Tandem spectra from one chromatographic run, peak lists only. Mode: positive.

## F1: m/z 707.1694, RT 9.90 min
mz        Int.
-------------------
123.0443  6.0
184.0775  5.5
197.0803  3.6
200.9560  4.2
226.9502  5.0
357.0679  3.1
371.1616  3.4
404.7353  3.2
707.1714  100.0

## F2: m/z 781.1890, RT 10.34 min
mz        Int.
-------------------
184.0737  8.3
226.9511  4.4
357.0689  5.1
380.8205  3.9
779.5695  3.3
781.1885  100.0

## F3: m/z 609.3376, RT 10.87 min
mz        Int.
-------------------
158.9660  7.4
175.0333  5.4
200.9527  29.7
216.9221  15.3
237.1084  6.3
238.1127  4.8
283.2620  18.3
311.1513  5.2
606.4304  6.5
607.3235  28.9
607.3832  5.8
609.3404  100.0

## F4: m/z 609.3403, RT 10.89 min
mz        Int.
-------------------
80.9492   7.8
90.9719   4.8
107.9672  8.1
123.0415  5.1
158.9636  8.4
193.0864  4.7
200.9523  19.0
216.9222  4.8
218.9203  7.0
226.9507  5.4
237.1078  5.5
283.2632  14.8
284.2700  5.1
607.3176  22.7
607.3723  11.1
607.5308  5.8
609.3439  100.0

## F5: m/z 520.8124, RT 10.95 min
mz        Int.
-------------------
80.9498   65.7
82.9473   42.1
90.9759   60.6
123.0432  38.9
132.9883  37.5
158.9655  100.0
184.8924  68.5
216.9251  38.0
237.1106  66.2
242.8516  44.9
291.1531  35.2
518.3450  38.4
518.3796  46.8
519.2735  80.1
519.2979  84.3

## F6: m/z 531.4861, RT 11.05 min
mz        Int.
-------------------
90.9781   8.5
132.9871  2.5
158.9638  10.4
200.9536  7.4
226.9505  10.2
529.4169  3.5
531.4865  100.0

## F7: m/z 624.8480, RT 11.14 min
mz        Int.
-------------------
216.9234  2.4
226.9515  3.6
393.9726  2.2
455.9876  2.2
477.9930  4.2
540.0089  14.8
558.0194  3.3
622.0287  100.0
623.0312  13.7

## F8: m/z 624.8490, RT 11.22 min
mz        Int.
-------------------
158.9653  4.5
200.9508  2.2
216.9242  5.4
218.9222  2.0
226.9509  5.0
393.9750  2.5
455.9879  2.9
475.9912  2.5
477.9940  3.5
540.0048  12.7
558.0220  2.3
622.0290  100.0
623.0322  20.8

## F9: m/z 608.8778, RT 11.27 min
mz        Int.
-------------------
90.9774   17.0
123.0409  9.3
158.9652  13.7
179.0679  8.5
200.9532  100.0
216.9237  16.0
226.9516  27.8
237.1087  19.5
283.2619  42.8
336.9255  17.5
481.2836  8.8
605.4207  14.8
606.4214  12.5
607.3281  23.3

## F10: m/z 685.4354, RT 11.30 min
mz        Int.
-------------------
80.9483   3.9
90.9776   7.4
107.9660  5.4
158.9627  9.9
206.8966  4.9
216.9237  26.7
217.9301  4.4
218.9205  15.6
226.9517  29.0
233.9149  5.2
243.9449  4.4
343.2244  5.5
683.4364  8.5
685.4374  100.0

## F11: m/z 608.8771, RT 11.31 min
mz        Int.
-------------------
123.0422  16.3
200.9526  100.0
203.0666  8.5
216.9250  20.4
226.9535  27.2
255.2365  10.6
283.2628  39.8
293.1343  13.9
307.1523  8.2
336.9260  27.7
605.4229  13.6
606.3752  8.8
607.3287  25.2

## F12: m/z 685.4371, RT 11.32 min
mz        Int.
-------------------
132.9884  5.0
158.9632  11.0
216.9221  29.0
218.9197  10.9
226.9515  34.4
309.1251  3.9
343.2192  3.5
352.8997  4.9
683.4261  5.8
683.5381  9.5
685.4363  100.0

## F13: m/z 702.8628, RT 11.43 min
mz        Int.
-------------------
90.9780   11.8
123.0457  3.4
137.0573  4.1
158.9651  25.3
195.1014  4.8
198.9572  3.3
200.9531  6.5
216.9250  8.3
226.9516  100.0
227.9569  4.3
237.1113  3.8
243.9373  6.3
288.9392  4.1
294.9426  3.8
315.1846  3.3
362.9279  14.7
430.9161  6.4
639.4964  8.9
699.4766  3.3
699.5679  3.3

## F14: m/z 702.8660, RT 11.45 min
mz        Int.
-------------------
90.9766   4.3
158.9657  22.2
205.0452  4.8
216.9232  9.0
218.9198  5.1
226.9525  100.0
227.9537  6.9
237.1087  4.3
267.1227  3.4
294.9400  6.9
362.9247  11.6
363.9311  3.8
639.4942  5.9
699.3624  3.7

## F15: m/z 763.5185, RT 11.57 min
mz        Int.
-------------------
90.9771   11.2
101.0714  100.0
102.0754  8.0
158.9646  14.6
200.9526  8.1
216.9235  21.2
218.9209  12.4
226.9515  83.5
227.9599  4.8
295.1529  4.1
352.8987  9.5
354.8955  8.0
362.9283  5.3
420.8843  8.3
430.9124  3.7
488.8737  4.3

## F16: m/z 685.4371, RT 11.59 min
mz        Int.
-------------------
685.4366  100.0

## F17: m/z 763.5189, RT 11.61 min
mz        Int.
-------------------
90.9778   5.9
98.0731   4.1
99.0945   3.4
101.0715  100.0
102.0759  3.7
158.9642  10.3
200.9594  3.7
216.9226  23.3
218.9207  14.1
226.9523  66.2
227.9520  6.9
267.1258  3.6
277.1468  3.5
284.9121  4.6
294.9416  4.5
352.9021  9.5
354.8940  4.1
362.9294  4.9
420.8929  4.2
422.8879  4.1
430.9152  7.2
695.3314  3.2
763.5092  4.6

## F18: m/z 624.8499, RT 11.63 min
mz        Int.
-------------------
90.9774   3.7
158.9643  5.3
200.9521  3.4
216.9238  8.8
226.9518  10.0
393.9723  2.9
475.9959  2.7
477.9906  4.1
540.0090  11.7
558.0164  3.7
622.0294  100.0
623.0329  16.0

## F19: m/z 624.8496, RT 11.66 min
mz        Int.
-------------------
90.9764   3.5
158.9651  7.0
200.9543  3.2
216.9238  8.8
218.9219  4.0
226.9519  12.2
393.9732  3.3
455.9834  3.1
475.9962  2.5
477.9908  4.9
540.0070  11.3
541.0154  2.1
558.0140  4.3
622.0308  100.0
623.0359  15.4

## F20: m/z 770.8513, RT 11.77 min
mz        Int.
-------------------
90.9764   11.3
158.9655  21.5
200.9469  2.9
216.9240  8.8
226.9523  100.0
243.9433  3.9
294.9403  5.0
362.9269  18.6
430.9107  15.1
498.9002  3.9

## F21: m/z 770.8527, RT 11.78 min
mz        Int.
-------------------
123.0412  3.8
158.9655  13.9
200.9521  3.6
216.9210  8.9
226.9520  100.0
227.9534  5.8
228.9585  4.2
294.9367  5.8
362.9285  16.3
430.9117  9.9
559.5118  3.7

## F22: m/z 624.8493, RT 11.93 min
mz        Int.
-------------------
90.9774   2.0
158.9658  6.4
200.9524  2.9
216.9248  6.1
218.9217  2.5
226.9527  10.1
393.9717  2.2
415.9693  2.3
475.9848  2.0
477.9901  5.2
540.0039  12.5
541.0041  2.5
558.0184  4.5
622.0302  100.0
623.0318  15.9

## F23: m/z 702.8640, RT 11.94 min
mz        Int.
-------------------
90.9773   7.6
158.9643  35.7
161.0153  2.4
216.9222  2.9
226.9522  100.0
228.9544  2.2
243.9406  2.2
294.9386  4.3
362.9276  14.7
430.9146  4.2
670.3745  2.2
700.6186  2.3

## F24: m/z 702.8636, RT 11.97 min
mz        Int.
-------------------
90.9770   9.2
158.9648  33.1
200.9540  3.2
216.9254  2.5
218.9221  2.6
226.9518  100.0
227.9507  2.7
294.9396  6.7
362.9262  12.4
699.6222  2.0

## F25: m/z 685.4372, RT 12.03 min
mz        Int.
-------------------
123.0417  4.0
140.0683  1.3
158.9643  6.0
216.9236  4.1
226.9523  11.6
243.9429  2.7
343.2181  2.2
479.3035  1.3
685.4360  100.0

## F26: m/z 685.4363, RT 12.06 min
mz        Int.
-------------------
123.0410  2.1
158.9652  4.1
200.9529  2.5
206.8942  1.6
216.9236  5.6
218.9183  3.0
226.9509  7.4
243.9394  2.8
683.4299  3.2
683.5799  2.1
683.6317  2.2
685.4357  100.0

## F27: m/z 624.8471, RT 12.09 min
mz        Int.
-------------------
90.9775   4.0
158.9653  5.4
200.9518  4.1
216.9255  6.0
218.9233  2.1
226.9523  14.5
393.9698  2.4
455.9884  2.6
475.9940  2.2
477.9915  3.9
540.0072  13.1
558.0172  2.6
622.0296  100.0
623.0313  15.6

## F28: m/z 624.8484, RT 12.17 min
mz        Int.
-------------------
90.9772   2.3
158.9638  5.6
200.9537  2.5
216.9221  4.2
226.9508  8.1
393.9672  2.1
475.9926  3.5
477.9922  2.2
540.0063  10.9
558.0177  2.5
622.0291  100.0
623.0310  18.3

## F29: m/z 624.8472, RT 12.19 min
mz        Int.
-------------------
90.9769   2.4
158.9643  6.0
200.9544  3.6
216.9236  6.6
226.9520  13.0
331.9554  2.1
393.9742  2.5
475.9949  3.9
477.9917  3.7
540.0057  13.2
558.0192  3.3
622.0302  100.0
623.0320  15.4

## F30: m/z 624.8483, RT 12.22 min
mz        Int.
-------------------
90.9787   3.5
158.9650  8.5
200.9517  5.0
216.9222  11.2
218.9204  2.3
226.9524  11.3
393.9720  5.0
413.9800  2.4
455.9877  2.9
475.9942  3.3
477.9918  2.9
540.0073  11.7
558.0129  3.4
622.0287  100.0
623.0323  16.9
623.3076  2.0

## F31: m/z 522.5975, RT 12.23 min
mz        Int.
-------------------
90.9760   7.2
158.9636  6.0
177.0883  4.2
216.9252  5.8
235.1313  6.2
237.1125  10.2
252.9690  8.7
277.1387  5.1
295.1478  6.9
321.1512  4.9
481.2809  10.2
519.2696  4.9
522.5992  100.0

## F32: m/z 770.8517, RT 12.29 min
mz        Int.
-------------------
90.9769   4.8
158.9644  20.7
216.9239  2.1
226.9527  100.0
227.9542  2.3
235.1347  2.1
294.9379  5.7
298.9745  2.8
362.9286  12.9
430.9133  10.4
431.9149  2.4
437.1920  2.6

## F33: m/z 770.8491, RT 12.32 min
mz        Int.
-------------------
90.9774   9.3
132.9843  2.0
158.9643  17.0
226.9519  100.0
227.9541  3.3
294.9384  7.3
362.9285  16.9
430.9136  12.1
498.9008  4.9

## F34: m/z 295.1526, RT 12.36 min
mz        Int.
-------------------
90.9770   100.0
158.9661  30.8
161.0246  5.2
179.0672  15.9
226.9525  11.3
235.0968  19.6
235.1313  4.8
237.1096  13.9
293.1332  4.9

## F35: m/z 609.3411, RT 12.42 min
mz        Int.
-------------------
123.0425  5.0
132.9876  6.0
137.0603  4.3
158.9655  13.1
200.9530  55.9
216.9233  4.7
217.0496  4.8
226.9523  11.5
251.1243  5.0
255.2355  6.7
268.9613  7.5
279.1201  4.3
283.2651  20.6
311.2952  5.1
336.9256  14.1
607.3282  19.4
607.4112  8.2
607.5210  5.8
609.3405  100.0

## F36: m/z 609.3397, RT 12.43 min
mz        Int.
-------------------
90.9764   3.8
135.0023  3.7
200.0295  4.1
200.9536  46.4
216.9241  3.6
226.9506  16.4
252.9709  3.0
268.9621  6.0
270.9792  3.4
283.2644  22.1
284.2716  3.7
295.1548  5.2
307.1529  3.5
309.1328  3.1
311.3004  3.7
336.9263  5.6
606.4146  3.5
607.3192  7.2
609.3415  100.0

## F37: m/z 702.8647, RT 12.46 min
mz        Int.
-------------------
90.9773   7.1
158.9640  24.9
226.9524  100.0
227.9566  5.1
294.9402  4.5
362.9264  14.6
430.9138  7.8

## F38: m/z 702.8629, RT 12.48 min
mz        Int.
-------------------
90.9768   9.3
158.9639  28.3
200.9529  2.7
226.9524  100.0
227.9530  4.9
294.9391  5.1
296.9908  2.5
362.9266  10.9
430.9167  7.0
700.6296  2.3

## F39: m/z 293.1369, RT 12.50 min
mz        Int.
-------------------
90.9772   100.0
158.9644  43.3
179.0680  5.5
226.9500  12.0
235.0998  4.9
235.1260  5.2
237.1106  11.7

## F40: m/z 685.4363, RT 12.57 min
mz        Int.
-------------------
90.9753   2.1
107.9655  1.5
123.0420  1.7
158.9647  3.5
179.0677  1.7
226.9514  6.1
243.9417  3.1
311.2961  1.5
415.2831  1.9
683.3389  1.5
683.4313  2.1
683.6419  3.3
685.4369  100.0

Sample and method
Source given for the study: food metagenome
Instrument: maXis
Preparation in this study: Food powders extracted with ethanol or methanol (10x dilution); C18 reversed-phase UHPLC, Bruker maXis Impact QTOF, positive mode LC-MS/MS.
This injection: method: C18 RP-UHPLC maXis positive; material: peanut powder with amylase; extract: methanol
Title: Peanut powders and RUSF
Keywords: food
